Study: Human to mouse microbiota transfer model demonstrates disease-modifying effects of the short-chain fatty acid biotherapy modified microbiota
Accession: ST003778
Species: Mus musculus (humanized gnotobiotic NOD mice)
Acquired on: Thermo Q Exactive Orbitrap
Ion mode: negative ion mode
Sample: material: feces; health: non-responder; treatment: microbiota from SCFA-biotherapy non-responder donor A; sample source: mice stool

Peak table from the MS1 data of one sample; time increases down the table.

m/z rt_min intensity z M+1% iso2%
206.0667 13.85 3.9e5 - - -
231.0510 13.87 6.2e5 - - -
139.0229 13.87 5.6e5 - - -
274.0810 13.87 3.7e5 - - -
176.0445 13.87 3.3e5 - - -
292.0901 13.87 2.7e5 - - -
255.0704 13.88 1.9e6 - - -
280.1042 13.88 1.5e6 - - -
152.0353 13.88 4.4e5 - - -
271.1131 13.88 3.1e5 - - -
276.0487 13.88 2.9e5 - - -
373.1603 13.90 4.4e5 - - -
335.0927 13.91 2.7e5 - - -
152.0641 13.91 2.5e5 - - -
270.1094 13.93 2.0e6 - - -
190.0720 13.93 6.2e5 - - -
325.1148 13.93 4.0e5 - - -
415.1804 13.94 8.8e5 1 18 -
353.1469 13.94 2.6e5 - - -
330.1184 13.94 2.5e5 - - -
256.1191 13.94 2.4e5 - - -
181.0716 13.96 1.0e6 - - -
306.1387 13.96 6.1e5 - - -
222.0781 13.96 3.3e5 - - -
341.1344 13.97 5.9e5 - - -
248.1138 13.97 5.4e5 - - -
203.0561 13.97 5.1e5 - - -
223.0821 13.97 4.6e5 - - -
263.0885 13.97 3.8e5 - - -
217.0349 13.97 2.3e5 - - -
258.0612 13.99 1.5e6 - - -
414.1989 14.00 1.0e6 - - -
224.0676 14.00 6.0e5 - - -
371.1577 14.00 5.3e5 - - -
333.0283 14.02 8.5e5 - - -
388.1832 14.03 2.5e5 - - -
306.0919 14.06 1.1e6 1 23 -
285.0285 14.06 5.3e5 - - -
126.5298 14.06 4.4e5 - - -
176.0563 14.08 1.4e6 - - -
146.0611 14.08 5.8e5 - - -
202.0356 14.08 4.4e5 - - -
222.0982 14.09 1.0e6 - - -
210.0773 14.09 4.2e5 - - -
358.1625 14.09 2.6e5 - - -
366.1406 14.11 3.4e5 - - -
363.1402 14.11 2.4e5 - - -
190.0509 14.13 7.0e5 - - -
404.1314 14.13 5.0e5 - - -
345.1664 14.13 2.4e5 - - -
124.0402 14.14 1.3e6 - - -
467.1407 14.14 4.8e5 - - -
343.1501 14.14 4.4e5 - - -
295.1296 14.14 3.2e5 - - -
169.0506 14.14 2.8e5 - - -
248.0773 14.16 8.6e5 - - -
343.1251 14.16 3.2e5 - - -
335.1461 14.16 3.2e5 - - -
245.0666 14.17 9.9e5 - - -
311.1225 14.19 6.7e5 - - -
261.1092 14.19 3.7e5 - - -
313.0564 14.19 3.3e5 - - -
281.0332 14.19 2.6e5 - - -
144.0665 14.20 7.0e5 - - -
319.1148 14.20 6.0e5 - - -
170.0456 14.20 2.4e5 - - -
401.1199 14.22 3.2e5 - - -
197.0556 14.22 2.8e5 - - -
283.1046 14.22 2.5e5 - - -
251.0228 14.23 2.4e5 - - -
281.1255 14.25 1.5e6 1 14 -
207.9920 14.25 1.2e6 - - -
157.0141 14.25 4.8e5 - - -
235.0460 14.25 3.8e5 - - -
488.3082 14.25 3.6e5 - - -
485.1499 14.25 3.4e5 - - -
313.1145 14.25 3.3e5 - - -
245.0430 14.25 2.5e5 - - -
392.1938 14.26 5.8e5 - - -
174.0770 14.26 4.3e5 - - -
416.1730 14.26 2.8e5 - - -
342.1665 14.26 2.4e5 - - -
293.0993 14.28 1.4e6 1 16 -
269.1141 14.28 9.9e5 - - -
329.1042 14.28 9.0e5 - - -
288.1210 14.28 8.6e5 - - -
262.0391 14.28 7.2e5 - - -
286.0917 14.28 6.6e5 - - -
158.0458 14.28 4.3e5 - - -
331.1501 14.28 3.2e5 - - -
377.1672 14.28 2.9e5 - - -
471.1848 14.28 2.8e5 - - -
285.1118 14.28 2.7e5 - - -
295.0471 14.28 2.4e5 - - -
237.0615 14.29 8.2e5 - - -
320.0443 14.29 5.5e5 - - -
314.0871 14.29 2.6e5 - - -
171.0298 14.31 3.7e5 - - -
96.9697 14.32 1.3e6 - - -
218.0103 14.32 1.0e6 - - -
197.0322 14.32 9.9e5 - - -
98.9667 14.32 5.3e5 - - -
289.0694 14.34 5.4e5 - - -
237.1243 14.34 4.8e5 - - -
131.0460 14.34 2.9e5 - - -
267.1350 14.35 2.8e5 - - -
218.0668 14.37 2.2e6 - - -
250.0932 14.37 1.9e6 1 12 -
274.1292 14.37 1.9e6 - - -
198.0242 14.37 8.5e5 - - -
449.1285 14.37 5.5e5 - - -
237.0074 14.37 4.1e5 - - -
394.1343 14.37 2.4e5 - - -
340.1250 14.38 7.3e5 - - -
253.0933 14.38 6.9e5 - - -
89.0241 14.38 6.8e5 - - -
412.0915 14.38 2.6e5 - - -
328.0890 14.40 1.2e6 - - -
167.0349 14.40 2.8e5 - - -
377.0851 14.40 2.4e5 - - -
201.1243 14.41 7.3e5 - - -
124.0072 14.41 4.0e5 - - -
203.0672 14.43 2.4e6 1 10 -
342.1124 14.43 3.9e5 - - -
382.1977 14.43 3.8e5 - - -
464.2152 14.43 3.5e5 - - -
286.0598 14.45 1.0e6 - - -
250.0387 14.45 2.9e5 - - -
118.0509 14.48 1.7e6 - - -
230.0668 14.48 1.6e6 - - -
216.0511 14.48 1.1e6 - - -
173.0454 14.48 1.1e6 - - -
356.1457 14.48 9.5e5 - - -
255.0509 14.48 8.8e5 1 14 -
466.1191 14.48 7.0e5 - - -
187.0248 14.48 5.3e5 - - -
228.0511 14.48 3.5e5 - - -
501.1446 14.48 2.5e5 - - -
341.1088 14.49 2.2e6 - - -
415.1727 14.49 1.1e6 - - -
256.0938 14.49 7.0e5 - - -
176.0440 14.49 5.2e5 - - -
314.0552 14.49 3.4e5 - - -
321.1310 14.49 2.5e5 - - -
267.0292 14.51 5.3e5 - - -
155.0653 14.52 7.3e5 - - -
238.0387 14.52 5.8e5 - - -
311.0560 14.52 5.4e5 - - -
215.1146 14.52 4.8e5 - - -
145.0505 14.52 4.4e5 - - -
225.0612 14.52 3.8e5 - - -
146.0569 14.52 2.4e5 - - -
315.0715 14.54 9.9e5 - - -
278.0880 14.54 7.8e5 - - -
163.0733 14.54 2.6e5 - - -
419.1313 14.55 7.1e5 - - -
121.0294 14.55 6.9e5 - - -
123.0613 14.55 4.6e5 - - -
430.1583 14.55 3.4e5 - - -
392.1194 14.55 2.4e5 - - -
357.1037 14.57 5.3e5 - - -
404.1783 14.57 4.9e5 1 36 -
207.1137 14.57 2.6e5 - - -
156.0665 14.57 2.6e5 - - -
308.0987 14.58 9.4e5 - - -
226.0832 14.58 4.3e5 - - -
432.1510 14.58 2.6e5 - - -
334.1264 14.58 2.4e5 - - -
285.0286 14.60 1.2e6 - - -
217.0287 14.60 1.1e6 - - -
270.0612 14.60 9.6e5 - - -
210.0405 14.60 4.4e5 - - -
215.0221 14.60 3.3e5 - - -
206.0569 14.61 1.1e6 - - -
164.0716 14.61 1.0e6 - - -
260.0771 14.61 7.2e5 - - -
205.0715 14.61 6.8e5 - - -
340.1501 14.61 5.9e5 - - -
227.0230 14.61 4.9e5 - - -
206.0668 14.61 3.8e5 - - -
299.0783 14.61 3.2e5 - - -
368.0980 14.61 3.0e5 - - -
193.0352 14.63 2.4e6 - - -
314.1355 14.63 1.4e6 - - -
239.0771 14.63 8.3e5 - - -
221.0779 14.63 3.6e5 - - -
367.1031 14.63 2.7e5 - - -
425.1677 14.64 5.0e5 - - -
416.1189 14.64 4.0e5 - - -
450.1613 14.64 2.6e5 - - -
291.1561 14.64 2.6e5 - - -
290.1241 14.64 2.5e5 - - -
271.1295 14.66 9.6e5 - - -
244.0822 14.66 6.8e5 - - -
383.1569 14.66 2.5e5 - - -
204.0511 14.67 1.8e6 - - -
243.0619 14.67 4.9e5 - - -
247.0460 14.67 4.5e5 - - -
201.0878 14.67 2.9e5 - - -
293.0334 14.67 2.5e5 - - -
